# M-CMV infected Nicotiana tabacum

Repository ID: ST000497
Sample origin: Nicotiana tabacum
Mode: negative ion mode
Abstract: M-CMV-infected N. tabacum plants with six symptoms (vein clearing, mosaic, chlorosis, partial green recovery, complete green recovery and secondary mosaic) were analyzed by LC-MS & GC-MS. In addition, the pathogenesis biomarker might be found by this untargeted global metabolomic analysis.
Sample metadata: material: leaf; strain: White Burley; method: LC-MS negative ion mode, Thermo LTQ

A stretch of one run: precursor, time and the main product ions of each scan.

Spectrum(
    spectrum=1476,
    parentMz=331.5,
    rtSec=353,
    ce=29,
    mz=[313.4, 314.3, 331.3],
    intensity=[1000, 196, 241]
)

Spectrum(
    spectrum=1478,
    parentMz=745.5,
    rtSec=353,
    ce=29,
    mz=[249.1, 253.1, 277.2, 485.2, 513.1],
    intensity=[425, 15, 1000, 58, 93]
)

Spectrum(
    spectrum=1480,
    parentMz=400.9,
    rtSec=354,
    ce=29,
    mz=[120.9, 148.8, 150.7, 240.3, 271.3, 300.4, 303.1, 304.1, 309.1, 310.1, 311.3, 344.6, 359.3, 367.9, 368.5, 369.3, 371.9, 374.4, 383.4, 384.4, 385.4, 400.7],
    intensity=[109, 196, 99, 127, 141, 127, 86, 147, 251, 101, 746, 195, 128, 162, 176, 213, 294, 95, 1000, 334, 363, 577]
)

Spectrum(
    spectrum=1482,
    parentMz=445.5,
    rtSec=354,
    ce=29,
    mz=[190.9, 191.9, 295.3, 296.4, 313.3, 314.3, 331.3, 332.4, 415.4, 416.4, 427.5, 428.5],
    intensity=[111, 15, 60, 13, 1000, 219, 168, 51, 382, 111, 152, 48]
)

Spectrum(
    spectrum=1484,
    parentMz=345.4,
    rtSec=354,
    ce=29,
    mz=[313.3, 314.3, 327.3, 331.2, 332.3],
    intensity=[1000, 234, 11, 286, 83]
)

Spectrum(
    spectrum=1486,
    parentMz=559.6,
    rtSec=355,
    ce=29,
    mz=[427.4, 428.5, 559.7],
    intensity=[1000, 360, 21]
)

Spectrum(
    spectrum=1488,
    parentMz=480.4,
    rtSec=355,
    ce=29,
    mz=[408.7, 409.4, 410.4, 421.5, 423.3, 424.4, 425.4, 437.4, 438.3],
    intensity=[149, 1000, 215, 30, 85, 800, 214, 41, 12]
)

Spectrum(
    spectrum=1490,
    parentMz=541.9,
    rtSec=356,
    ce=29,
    mz=[255.4, 392.1, 407.2, 408.4, 446.4, 469.4, 479.8, 480.4, 481.2, 482.3, 483.3, 484.5, 496.5, 497.3, 498.3, 509.4, 510.1, 523.8, 524.5, 525.6, 526.4, 527.4],
    intensity=[121, 137, 145, 428, 235, 168, 164, 440, 632, 1000, 505, 354, 136, 211, 558, 409, 151, 123, 109, 134, 505, 590]
)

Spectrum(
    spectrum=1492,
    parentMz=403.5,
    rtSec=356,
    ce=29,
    mz=[148.8, 295.4, 313.4, 314.4, 331.4, 332.4, 385.5, 387.3, 388.4],
    intensity=[120, 15, 809, 174, 170, 39, 19, 1000, 317]
)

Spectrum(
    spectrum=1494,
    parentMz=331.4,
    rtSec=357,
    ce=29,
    mz=[313.4, 314.3, 331.3],
    intensity=[1000, 196, 243]
)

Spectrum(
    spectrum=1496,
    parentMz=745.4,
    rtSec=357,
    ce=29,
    mz=[249.1, 253.2, 255.2, 277.2, 485.2, 507.4, 508.4, 513.2, 655.7, 743.7],
    intensity=[457, 12, 10, 1000, 69, 74, 18, 89, 23, 89]
)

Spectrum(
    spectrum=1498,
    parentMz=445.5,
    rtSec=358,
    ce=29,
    mz=[191.0, 192.1, 295.3, 296.3, 313.3, 314.3, 331.2, 332.4, 415.4, 416.3, 427.4, 428.5],
    intensity=[127, 15, 51, 15, 1000, 220, 189, 49, 413, 134, 155, 52]
)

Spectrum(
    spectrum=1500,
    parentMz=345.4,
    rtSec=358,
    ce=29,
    mz=[313.3, 314.3, 327.2, 331.3, 332.3],
    intensity=[1000, 218, 11, 269, 68]
)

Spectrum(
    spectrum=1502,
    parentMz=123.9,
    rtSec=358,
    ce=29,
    mz=[61.7, 76.9, 79.1, 79.8, 90.8, 104.9, 106.0, 108.9, 123.9],
    intensity=[290, 12, 30, 201, 313, 54, 10, 32, 1000]
)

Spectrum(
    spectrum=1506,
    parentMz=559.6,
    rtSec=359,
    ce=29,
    mz=[427.5, 428.5, 559.8],
    intensity=[1000, 325, 18]
)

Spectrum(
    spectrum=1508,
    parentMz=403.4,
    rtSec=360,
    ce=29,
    mz=[148.9, 150.0, 295.3, 313.2, 314.2, 331.2, 332.4, 385.5, 387.3, 388.3],
    intensity=[99, 12, 13, 739, 178, 135, 40, 14, 1000, 292]
)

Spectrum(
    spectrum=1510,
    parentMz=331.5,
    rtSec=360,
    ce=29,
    mz=[313.3, 314.2, 331.3],
    intensity=[1000, 234, 249]
)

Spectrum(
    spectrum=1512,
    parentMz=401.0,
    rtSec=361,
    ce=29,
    mz=[283.5, 295.1, 298.4, 311.3, 312.3, 313.3, 327.4, 338.5, 339.2, 354.5, 356.0, 357.4, 358.3, 369.3, 370.2, 382.0, 382.8, 383.4, 384.3, 385.4, 386.8, 400.6],
    intensity=[197, 148, 176, 813, 224, 134, 330, 172, 193, 255, 505, 177, 198, 200, 332, 206, 384, 710, 363, 172, 173, 1000]
)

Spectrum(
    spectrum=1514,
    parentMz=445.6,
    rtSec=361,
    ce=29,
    mz=[191.0, 191.9, 295.3, 313.4, 314.3, 331.3, 332.3, 415.3, 416.3, 427.5, 428.5],
    intensity=[118, 23, 54, 1000, 209, 185, 50, 377, 133, 132, 46]
)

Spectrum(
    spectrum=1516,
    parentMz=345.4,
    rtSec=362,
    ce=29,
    mz=[313.3, 314.3, 327.4, 331.3, 332.2],
    intensity=[1000, 243, 13, 286, 69]
)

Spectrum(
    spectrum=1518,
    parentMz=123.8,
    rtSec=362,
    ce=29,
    mz=[61.7, 77.9, 79.7, 81.9, 90.8, 96.9, 104.7, 105.9, 107.9, 108.9, 123.8],
    intensity=[397, 7, 250, 6, 298, 11, 116, 10, 13, 51, 1000]
)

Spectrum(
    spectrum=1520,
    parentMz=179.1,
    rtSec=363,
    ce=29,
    mz=[86.8, 88.6, 98.9, 100.9, 104.7, 106.1, 106.8, 112.9, 116.9, 118.7, 124.7, 130.8, 134.0, 134.9, 137.0, 140.7, 143.0, 148.9, 158.9, 160.7, 162.0, 179.1],
    intensity=[73, 224, 26, 24, 14, 19, 34, 39, 66, 185, 23, 73, 13, 43, 12, 32, 353, 64, 70, 1000, 25, 35]
)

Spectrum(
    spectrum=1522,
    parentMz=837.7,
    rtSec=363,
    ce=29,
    mz=[277.2, 559.4, 560.3, 577.4, 578.6],
    intensity=[12, 1000, 248, 27, 13]
)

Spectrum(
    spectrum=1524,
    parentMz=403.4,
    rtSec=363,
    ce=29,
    mz=[148.9, 149.9, 295.2, 313.4, 314.4, 331.3, 332.4, 385.4, 387.4, 388.3],
    intensity=[99, 11, 15, 797, 154, 153, 38, 20, 1000, 282]
)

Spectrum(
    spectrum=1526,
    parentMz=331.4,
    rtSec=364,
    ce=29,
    mz=[313.4, 314.4, 331.3],
    intensity=[1000, 237, 249]
)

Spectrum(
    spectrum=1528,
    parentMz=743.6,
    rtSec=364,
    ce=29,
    mz=[253.2, 279.2, 280.1, 415.2, 489.3, 507.3, 508.3, 741.7, 743.8],
    intensity=[22, 78, 10, 29, 21, 1000, 168, 45, 20]
)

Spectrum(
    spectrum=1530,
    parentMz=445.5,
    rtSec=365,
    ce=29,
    mz=[190.9, 192.1, 295.4, 296.5, 313.4, 314.4, 331.3, 332.4, 415.4, 416.4, 427.4, 428.5],
    intensity=[129, 15, 50, 10, 1000, 199, 180, 42, 395, 115, 136, 53]
)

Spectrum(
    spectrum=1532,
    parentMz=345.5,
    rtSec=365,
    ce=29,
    mz=[313.4, 314.4, 327.3, 331.4, 332.3],
    intensity=[1000, 199, 10, 264, 65]
)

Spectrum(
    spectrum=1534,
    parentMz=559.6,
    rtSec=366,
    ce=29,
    mz=[427.4, 428.4, 559.6],
    intensity=[1000, 332, 16]
)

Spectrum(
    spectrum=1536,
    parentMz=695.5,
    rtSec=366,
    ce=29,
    mz=[279.3, 280.4, 415.3, 416.4, 433.2, 434.3, 459.4],
    intensity=[799, 53, 1000, 79, 422, 50, 12]
)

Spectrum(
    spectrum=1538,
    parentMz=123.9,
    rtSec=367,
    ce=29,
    mz=[59.8, 61.7, 71.0, 79.1, 79.8, 90.8, 96.0, 104.9, 109.0, 123.9],
    intensity=[58, 392, 6, 96, 230, 248, 6, 66, 18, 1000]
)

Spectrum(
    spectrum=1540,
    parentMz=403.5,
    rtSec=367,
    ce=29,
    mz=[148.8, 255.3, 295.3, 313.4, 314.4, 331.3, 332.4, 385.4, 387.3, 388.4],
    intensity=[108, 41, 13, 793, 143, 156, 40, 20, 1000, 287]
)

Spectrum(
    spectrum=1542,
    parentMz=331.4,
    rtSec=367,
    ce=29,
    mz=[313.3, 314.2, 331.3],
    intensity=[1000, 227, 264]
)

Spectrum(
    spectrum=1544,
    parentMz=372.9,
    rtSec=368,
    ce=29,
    mz=[323.4, 329.3, 331.3, 340.1, 341.2, 342.1, 353.5, 354.6, 355.3, 356.3, 358.8, 359.5],
    intensity=[11, 12, 49, 11, 1000, 21, 20, 52, 68, 28, 28, 220]
)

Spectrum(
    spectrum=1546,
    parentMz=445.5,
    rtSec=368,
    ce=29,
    mz=[162.0, 176.9, 190.9, 192.0, 295.4, 296.4, 313.3, 314.4, 331.3, 332.5, 415.3, 416.4, 427.4, 428.6],
    intensity=[60, 142, 119, 13, 52, 12, 1000, 215, 187, 44, 396, 149, 150, 57]
)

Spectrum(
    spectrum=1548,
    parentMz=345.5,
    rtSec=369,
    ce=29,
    mz=[313.4, 314.3, 327.4, 331.4, 332.4],
    intensity=[1000, 202, 13, 281, 64]
)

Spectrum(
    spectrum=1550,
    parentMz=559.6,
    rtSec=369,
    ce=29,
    mz=[427.5, 428.5, 559.5],
    intensity=[1000, 316, 21]
)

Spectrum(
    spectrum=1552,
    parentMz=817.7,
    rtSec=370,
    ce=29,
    mz=[279.3, 537.4, 538.4, 555.5, 561.4, 562.3, 579.5, 727.9],
    intensity=[13, 1000, 249, 16, 592, 119, 17, 14]
)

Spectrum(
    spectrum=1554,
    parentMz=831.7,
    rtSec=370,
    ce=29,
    mz=[575.4, 699.8, 700.7, 741.7, 742.8, 815.7],
    intensity=[18, 1000, 365, 821, 387, 15]
)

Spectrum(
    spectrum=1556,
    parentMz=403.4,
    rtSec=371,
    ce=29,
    mz=[148.8, 295.5, 313.3, 314.4, 331.4, 332.4, 385.4, 387.4, 388.4],
    intensity=[103, 14, 781, 187, 153, 35, 18, 1000, 323]
)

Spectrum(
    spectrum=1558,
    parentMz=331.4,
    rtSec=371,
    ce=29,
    mz=[313.4, 314.3, 331.3],
    intensity=[1000, 208, 242]
)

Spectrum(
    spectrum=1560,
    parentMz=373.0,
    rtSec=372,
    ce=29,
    mz=[255.3, 282.8, 331.4, 341.2, 342.4, 354.5, 355.2, 356.2, 359.3, 360.2, 372.6, 373.3],
    intensity=[13, 13, 41, 1000, 119, 21, 108, 32, 265, 54, 49, 69]
)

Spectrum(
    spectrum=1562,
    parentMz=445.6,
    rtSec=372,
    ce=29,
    mz=[162.0, 177.0, 191.0, 192.0, 295.2, 296.5, 313.3, 314.3, 331.3, 332.3, 415.4, 416.4, 427.4, 428.5],
    intensity=[13, 36, 117, 11, 48, 12, 1000, 210, 168, 44, 415, 99, 130, 51]
)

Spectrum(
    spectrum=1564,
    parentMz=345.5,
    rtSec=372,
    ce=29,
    mz=[313.3, 314.2, 327.3, 331.3, 332.2],
    intensity=[1000, 214, 11, 274, 71]
)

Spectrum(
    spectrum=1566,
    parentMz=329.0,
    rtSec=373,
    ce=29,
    mz=[185.9, 189.2, 219.0, 225.1, 240.0, 251.0, 255.4, 284.2, 285.3, 287.2, 291.3, 292.5, 296.3, 297.1, 310.1, 311.2, 312.1, 312.8, 329.3],
    intensity=[14, 21, 13, 13, 32, 15, 104, 38, 98, 26, 12, 10, 50, 57, 139, 1000, 51, 24, 34]
)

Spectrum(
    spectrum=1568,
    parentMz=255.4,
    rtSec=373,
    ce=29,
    mz=[237.2, 238.2, 255.2],
    intensity=[101, 20, 1000]
)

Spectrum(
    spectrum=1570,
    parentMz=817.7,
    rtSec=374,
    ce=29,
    mz=[255.2, 279.2, 537.3, 538.4, 539.5, 555.4, 559.5, 560.6, 561.4, 562.5, 579.5],
    intensity=[15, 23, 1000, 278, 26, 22, 27, 45, 691, 191, 16]
)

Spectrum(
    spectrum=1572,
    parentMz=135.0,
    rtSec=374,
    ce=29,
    mz=[69.9, 72.9, 74.8, 87.9, 88.7, 89.7, 90.9, 102.8, 103.8, 106.9, 114.8, 116.0, 116.8, 134.9],
    intensity=[13, 10, 42, 16, 43, 24, 618, 78, 35, 17, 22, 66, 91, 1000]
)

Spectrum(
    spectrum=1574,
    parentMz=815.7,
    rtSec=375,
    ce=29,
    mz=[537.3, 538.3, 555.3, 559.3, 560.4, 577.4],
    intensity=[1000, 207, 25, 712, 205, 22]
)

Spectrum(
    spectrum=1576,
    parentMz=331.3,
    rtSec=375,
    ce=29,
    mz=[313.4, 314.3, 331.3],
    intensity=[1000, 239, 261]
)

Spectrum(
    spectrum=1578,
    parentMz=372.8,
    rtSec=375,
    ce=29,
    mz=[148.9, 189.2, 192.3, 205.9, 255.1, 284.5, 298.3, 311.2, 329.4, 331.3, 339.4, 341.4, 342.5, 345.3, 354.4, 355.5, 356.3, 357.4, 359.4],
    intensity=[11, 12, 16, 15, 12, 21, 33, 15, 27, 78, 16, 1000, 34, 20, 30, 91, 34, 29, 260]
)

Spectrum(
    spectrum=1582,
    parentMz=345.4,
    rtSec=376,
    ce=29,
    mz=[313.3, 314.3, 327.4, 331.4, 332.3],
    intensity=[1000, 234, 14, 266, 84]
)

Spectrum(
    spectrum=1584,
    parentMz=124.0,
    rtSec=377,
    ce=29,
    mz=[59.8, 61.7, 68.9, 78.7, 79.6, 90.8, 91.9, 96.9, 103.9, 104.8, 123.8],
    intensity=[135, 727, 18, 34, 500, 84, 49, 56, 65, 54, 1000]
)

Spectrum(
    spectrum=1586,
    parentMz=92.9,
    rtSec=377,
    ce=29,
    mz=[73.0, 92.8],
    intensity=[2, 1000]
)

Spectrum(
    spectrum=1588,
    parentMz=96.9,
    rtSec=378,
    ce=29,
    mz=[52.8, 96.7],
    intensity=[24, 1000]
)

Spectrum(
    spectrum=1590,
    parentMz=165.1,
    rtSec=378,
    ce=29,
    mz=[59.8, 71.7, 73.8, 74.8, 92.8, 100.8, 101.8, 102.9, 118.0, 120.1, 120.8, 121.9, 131.9, 132.9, 135.3, 136.1, 137.0, 146.9, 148.2, 148.9, 150.0, 164.9],
    intensity=[56, 56, 156, 83, 95, 128, 133, 68, 75, 93, 637, 60, 58, 207, 78, 121, 569, 1000, 135, 413, 57, 367]
)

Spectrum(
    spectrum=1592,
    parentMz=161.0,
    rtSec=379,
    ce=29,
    mz=[58.6, 70.8, 72.6, 82.9, 84.8, 86.8, 88.7, 96.9, 98.9, 100.9, 112.9, 114.8, 116.0, 116.7, 118.0, 128.9, 129.9, 130.9, 132.6, 133.8, 142.9, 160.8],
    intensity=[69, 67, 145, 74, 40, 48, 136, 73, 69, 220, 204, 113, 105, 1000, 62, 49, 120, 398, 353, 31, 150, 149]
)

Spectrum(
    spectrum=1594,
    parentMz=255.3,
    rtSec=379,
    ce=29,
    mz=[101.0, 148.0, 149.1, 149.8, 161.0, 170.8, 175.9, 181.1, 184.9, 194.1, 195.0, 209.3, 210.0, 211.1, 212.1, 227.1, 227.9, 234.4, 235.9, 237.1, 238.3, 255.2],
    intensity=[11, 19, 11, 18, 18, 17, 12, 23, 16, 16, 22, 31, 18, 22, 41, 28, 12, 11, 55, 256, 52, 1000]
)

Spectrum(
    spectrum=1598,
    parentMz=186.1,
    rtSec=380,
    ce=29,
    mz=[89.8, 90.8, 92.0, 92.8, 110.9, 115.9, 117.0, 121.9, 122.9, 123.9, 124.9, 134.9, 135.9, 140.9, 146.2, 147.0, 147.9, 153.7, 154.9, 166.1, 166.9, 167.9],
    intensity=[107, 261, 192, 258, 108, 221, 170, 134, 230, 479, 559, 162, 107, 366, 172, 417, 512, 175, 212, 545, 1000, 686]
)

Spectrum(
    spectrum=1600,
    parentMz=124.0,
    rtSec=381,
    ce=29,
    mz=[59.7, 61.0, 61.6, 75.9, 78.9, 79.7, 90.8, 94.0, 103.7, 104.9, 105.8, 123.8],
    intensity=[92, 42, 1000, 10, 197, 759, 74, 12, 52, 163, 25, 894]
)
